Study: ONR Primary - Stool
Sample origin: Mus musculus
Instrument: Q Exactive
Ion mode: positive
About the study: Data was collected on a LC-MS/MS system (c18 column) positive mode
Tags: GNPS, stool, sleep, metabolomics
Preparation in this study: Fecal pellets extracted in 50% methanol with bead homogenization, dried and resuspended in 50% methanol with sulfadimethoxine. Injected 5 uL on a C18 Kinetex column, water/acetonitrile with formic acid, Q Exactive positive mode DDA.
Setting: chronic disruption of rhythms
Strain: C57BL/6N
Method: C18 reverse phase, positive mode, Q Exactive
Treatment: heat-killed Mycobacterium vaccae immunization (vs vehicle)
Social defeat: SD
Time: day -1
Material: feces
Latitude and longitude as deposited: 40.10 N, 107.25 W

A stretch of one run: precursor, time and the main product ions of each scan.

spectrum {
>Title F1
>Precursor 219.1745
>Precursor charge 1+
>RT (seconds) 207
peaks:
57.955[36]
72.081[51]
74.060[65]
85.091[47]
91.913[79]
105.070[53]
120.081[104]
145.830[42]
146.029[49]
159.117[87]
161.059[63]
174.038[57]
174.221[46]
203.143[110]
219.174[999]
}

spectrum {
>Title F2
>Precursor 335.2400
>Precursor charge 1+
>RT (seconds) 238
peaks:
93.070[133]
95.086[112]
107.086[158]
109.101[163]
181.085[116]
209.133[143]
279.931[113]
317.226[201]
335.236[999]
}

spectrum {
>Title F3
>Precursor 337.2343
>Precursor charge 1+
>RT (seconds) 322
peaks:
67.055[19]
94.096[20]
105.070[23]
107.086[24]
109.046[19]
119.086[22]
193.779[24]
209.133[25]
316.309[19]
319.242[35]
337.237[999]
}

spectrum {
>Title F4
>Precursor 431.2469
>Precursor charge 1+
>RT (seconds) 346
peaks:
252.285[69]
337.383[74]
375.163[72]
413.236[884]
431.249[999]
}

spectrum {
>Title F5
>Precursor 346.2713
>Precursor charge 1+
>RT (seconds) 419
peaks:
109.101[21]
245.820[25]
311.884[20]
346.275[999]
}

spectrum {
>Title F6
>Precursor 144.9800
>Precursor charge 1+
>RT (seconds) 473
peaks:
62.929[194]
103.956[168]
121.966[999]
144.982[33]
}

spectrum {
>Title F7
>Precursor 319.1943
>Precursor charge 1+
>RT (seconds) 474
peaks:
56.965[62]
91.911[61]
144.858[53]
295.993[56]
319.194[999]
}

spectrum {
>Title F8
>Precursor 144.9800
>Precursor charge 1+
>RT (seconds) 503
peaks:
62.929[185]
103.956[185]
121.966[999]
144.982[30]
}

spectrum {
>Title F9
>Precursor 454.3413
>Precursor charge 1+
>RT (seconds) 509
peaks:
69.845[15]
79.205[15]
81.626[17]
136.200[18]
143.665[15]
172.049[130]
253.470[16]
305.281[151]
454.342[999]
}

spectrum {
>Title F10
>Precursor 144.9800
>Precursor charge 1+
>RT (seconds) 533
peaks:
62.929[204]
103.956[186]
121.966[999]
144.982[27]
}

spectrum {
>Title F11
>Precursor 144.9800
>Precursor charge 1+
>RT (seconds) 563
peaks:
62.929[210]
80.939[10]
103.956[149]
121.966[999]
144.982[34]
}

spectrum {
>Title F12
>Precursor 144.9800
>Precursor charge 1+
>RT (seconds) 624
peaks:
62.929[244]
103.956[141]
121.966[999]
144.982[23]
}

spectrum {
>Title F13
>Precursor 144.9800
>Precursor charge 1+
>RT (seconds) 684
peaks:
62.929[186]
103.956[141]
121.966[999]
144.982[33]
}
